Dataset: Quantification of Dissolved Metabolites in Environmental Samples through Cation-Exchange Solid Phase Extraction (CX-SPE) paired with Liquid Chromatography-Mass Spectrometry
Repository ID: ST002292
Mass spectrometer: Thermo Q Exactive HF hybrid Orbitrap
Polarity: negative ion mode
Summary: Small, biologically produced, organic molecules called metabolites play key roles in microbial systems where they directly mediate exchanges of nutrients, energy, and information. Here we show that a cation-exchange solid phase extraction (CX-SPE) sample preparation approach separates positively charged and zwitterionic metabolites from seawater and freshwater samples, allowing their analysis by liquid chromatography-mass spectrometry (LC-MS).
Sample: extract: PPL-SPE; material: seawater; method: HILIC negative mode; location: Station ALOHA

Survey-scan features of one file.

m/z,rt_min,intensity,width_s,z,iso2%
96.959,14.73,7.2e8,12,1,5
194.927,14.73,1.3e8,12,-,-
196.923,14.73,1.1e7,12,-,-
216.909,14.73,1.0e7,12,-,-
79.956,14.73,4.1e6,12,-,-
214.071,14.73,2.1e6,691,-,-
196.931,14.73,2.0e6,12,-,-
195.927,14.73,2.0e6,12,-,-
174.937,14.73,1.7e6,22,-,-
314.878,14.73,1.4e6,11,-,-
176.916,14.73,1.1e6,12,-,-
176.997,14.73,7.5e5,5,-,-
409.002,14.73,7.1e5,12,-,-
61.001,14.73,6.0e5,8,-,-
236.884,14.73,5.3e5,16,-,-
292.896,14.73,3.9e5,8,-,-
198.919,14.73,3.1e5,10,-,-
172.062,14.73,3.0e5,8,-,-
97.958,14.74,5.8e6,12,-,-
254.895,14.74,5.4e5,13,-,-
336.860,14.74,3.8e5,17,-,-
232.884,14.74,3.7e5,12,-,-
96.976,14.76,1.4e6,15,-,-
61.996,14.76,7.4e5,21,-,-
97.207,14.76,6.9e5,14,-,-
96.712,14.76,6.7e5,9,-,-
96.888,14.76,3.6e5,9,-,-
81.952,14.76,3.1e5,11,-,-
218.905,14.77,9.2e5,12,-,-
80.964,14.77,6.8e5,56,-,-
308.049,14.77,5.0e5,17,-,-
195.932,14.77,3.8e5,12,-,-
120.937,14.77,2.9e5,21,-,-
61.987,14.79,2.3e6,23,-,-
314.865,14.79,3.9e5,10,-,-
212.075,14.81,4.8e7,692,1,-
156.012,14.82,8.6e6,692,-,-
65.013,14.82,1.4e6,11,-,-
66.009,14.82,7.3e5,10,-,-
108.019,14.82,5.9e5,5,-,-
95.951,14.82,4.6e5,18,-,-
118.941,14.86,5.0e6,22,-,-
96.909,14.86,5.5e5,7,-,-
138.067,14.86,3.1e5,36,-,-
61.001,14.87,7.7e5,16,-,-
61.017,14.87,4.7e5,7,-,-
65.997,14.90,5.1e5,17,-,-
90.009,14.90,4.6e5,22,-,-
136.939,14.90,2.9e5,21,-,-
252.915,14.99,1.0e6,5,-,-
270.926,15.00,3.0e5,6,-,-
158.934,15.05,2.9e5,47,-,-
105.045,15.19,3.8e5,12,-,-
96.976,15.30,3.8e5,14,-,-
120.056,15.40,6.0e5,71,-,-
105.045,15.40,5.2e5,62,-,-
135.944,15.43,4.7e5,92,-,-
122.035,15.45,5.2e5,12,-,-
80.964,15.50,6.1e5,147,-,-
96.976,15.53,4.0e5,7,-,-
172.957,15.55,1.1e6,118,-,-
154.947,15.55,5.1e5,112,-,-
96.976,15.61,3.8e5,8,-,-
122.035,15.68,3.8e5,11,-,-
61.987,15.71,1.6e6,13,-,-
96.976,15.71,3.6e5,11,-,-
100.985,15.73,4.2e5,119,-,-
122.035,15.78,3.9e5,6,-,-
122.035,15.91,4.5e5,19,1,7
96.976,15.94,3.4e5,9,-,-
61.987,15.99,1.8e6,11,-,-
116.928,16.17,2.7e6,27,-,-
194.906,16.17,1.7e6,24,-,-
134.894,16.17,3.4e5,23,-,-
122.035,16.17,3.0e5,4,-,-
117.928,16.22,3.4e5,25,-,-
135.944,16.24,3.4e5,51,-,-
96.976,16.36,3.5e5,25,-,-
96.976,16.49,3.8e5,143,-,-
61.987,16.59,1.4e6,50,-,-
61.001,16.59,4.1e5,28,-,-
122.035,16.60,5.0e5,25,-,-
130.040,16.62,5.3e5,141,-,-
122.035,16.70,3.5e5,6,-,-
122.967,16.80,3.1e5,135,-,-
105.045,16.90,5.8e5,43,-,-
122.035,16.92,5.2e5,16,1,-
90.009,16.92,4.2e5,23,-,-
122.035,17.03,4.0e5,8,-,-
61.987,17.07,1.2e6,14,-,-
105.045,17.10,4.8e5,16,-,-
92.025,17.11,3.6e5,11,-,-
122.035,17.30,6.0e5,20,-,-
105.045,17.30,6.0e5,15,-,-
61.987,17.46,1.3e6,19,-,-
105.045,17.56,6.2e5,30,-,-
92.024,17.69,7.0e5,51,-,-
82.029,17.69,5.9e5,168,-,-
61.987,17.96,1.5e6,10,-,-
61.987,18.10,1.2e6,5,-,-
122.035,18.17,6.2e5,46,-,-
95.024,18.17,3.6e5,64,1,-
61.987,18.24,1.2e6,10,-,-
80.964,18.38,5.7e5,41,-,-
61.001,18.42,4.7e5,18,-,-
61.987,18.53,1.3e6,8,-,-
107.024,18.53,4.5e5,83,-,-
118.040,18.55,5.9e5,97,-,-
90.009,18.55,3.9e5,66,-,-
121.051,18.56,7.1e5,107,-,-
61.987,18.93,1.1e6,10,-,-
61.001,18.93,2.8e5,14,-,-
122.035,18.98,6.5e5,48,-,-
107.024,18.98,4.5e5,26,1,-
122.035,19.11,6.7e5,8,-,-
61.987,19.26,1.4e6,28,-,-
80.964,19.34,5.5e5,122,-,-
122.035,19.36,8.1e5,23,-,-
105.045,19.36,7.1e5,82,-,-
82.040,19.36,6.8e5,262,-,-
100.985,19.37,5.1e5,280,-,-
107.024,19.60,3.8e5,8,-,-
118.040,19.72,6.6e5,47,-,-
61.017,19.72,2.7e5,12,-,-
122.035,19.74,7.4e5,19,-,-
105.045,19.74,6.7e5,35,-,-
61.001,19.74,3.7e5,22,-,-
228.932,20.03,4.6e5,306,-,-
61.987,20.08,1.2e6,18,-,-
61.987,20.20,1.2e6,6,-,-
105.045,20.23,7.0e5,25,-,-
122.967,20.23,3.6e5,252,-,-
96.976,20.28,3.3e5,161,-,-
161.046,20.63,2.8e5,103,-,-
133.051,20.64,5.1e5,212,-,-
61.987,20.72,1.2e6,14,-,-
226.054,20.74,5.4e5,692,-,-
61.987,20.89,1.2e6,8,-,-
65.013,20.94,1.1e6,101,-,-
105.045,20.94,7.8e5,69,-,-
159.067,20.94,5.0e5,249,-,-
186.078,20.94,4.5e5,138,-,-
124.051,20.97,5.7e5,134,-,-
187.062,20.97,3.3e5,138,-,-
61.987,21.18,1.3e6,14,-,-
106.040,21.20,8.9e6,260,-,-
107.035,21.20,3.4e6,148,-,-
132.056,21.20,1.8e6,251,-,-
122.035,21.20,1.0e6,82,-,-
131.036,21.20,9.4e5,139,-,-
134.035,21.20,9.1e5,138,1,-
121.051,21.20,8.6e5,148,-,-
118.040,21.20,7.4e5,107,1,-
130.040,21.20,6.9e5,147,-,-
157.051,21.20,5.9e5,141,-,-
175.062,21.20,5.5e5,138,-,-
171.067,21.20,5.4e5,255,-,-
90.009,21.20,4.6e5,81,-,-
108.019,21.20,4.5e5,120,-,-
162.067,21.20,4.3e5,142,-,-
93.008,21.20,4.0e5,86,-,-
189.078,21.20,3.9e5,138,-,-
119.024,21.20,3.0e5,86,-,-
146.035,21.20,2.8e5,105,-,-
157.015,21.23,5.9e5,692,1,-
162.960,21.23,4.7e5,329,-,-
158.008,21.25,4.1e5,692,-,-
83.024,21.31,3.4e6,139,-,-
68.013,21.31,1.3e6,110,1,-
65.013,21.31,1.2e6,22,1,-
122.035,21.31,1.1e6,17,1,5
81.045,21.31,8.5e5,125,-,-
110.035,21.31,6.1e5,125,-,-
66.009,21.31,5.8e5,86,-,-
125.035,21.31,4.7e5,95,-,-
98.024,21.31,4.4e5,122,-,-
138.067,21.31,3.8e5,139,1,-
137.035,21.31,3.2e5,121,-,-
61.987,21.33,1.3e6,6,-,-
61.001,21.35,4.2e5,32,-,-
94.992,21.38,6.8e5,271,-,-
80.964,21.41,4.8e5,33,-,-
91.029,21.44,1.7e6,147,-,-
136.051,21.44,1.0e6,121,-,-
163.062,21.44,8.9e5,146,-,-
82.029,21.44,8.4e5,125,-,-
82.040,21.44,7.0e5,110,-,-
95.024,21.44,6.3e5,124,-,-
147.067,21.44,3.9e5,249,1,-
99.019,21.44,3.8e5,122,-,-
177.078,21.44,3.1e5,191,-,-
111.019,21.44,3.1e5,121,-,-
74.993,21.44,3.0e5,292,-,-
149.046,21.48,3.6e5,139,-,-
111.055,21.48,3.3e5,124,-,-
61.001,21.48,3.1e5,8,-,-
160.051,21.48,3.0e5,85,-,-
109.040,21.49,3.2e6,147,-,-
145.051,21.49,1.3e6,148,-,-
61.987,21.49,1.2e6,10,-,-
148.051,21.49,1.1e6,121,-,-
92.024,21.49,9.7e5,101,-,-
120.056,21.49,8.6e5,213,-,-
107.024,21.49,6.4e5,110,-,-
150.067,21.49,6.1e5,148,-,-
86.024,21.49,5.9e5,256,-,-
123.056,21.49,5.4e5,147,-,-
107.043,21.49,4.6e5,255,-,-
121.040,21.49,4.5e5,138,-,-
97.040,21.49,4.0e5,111,-,-
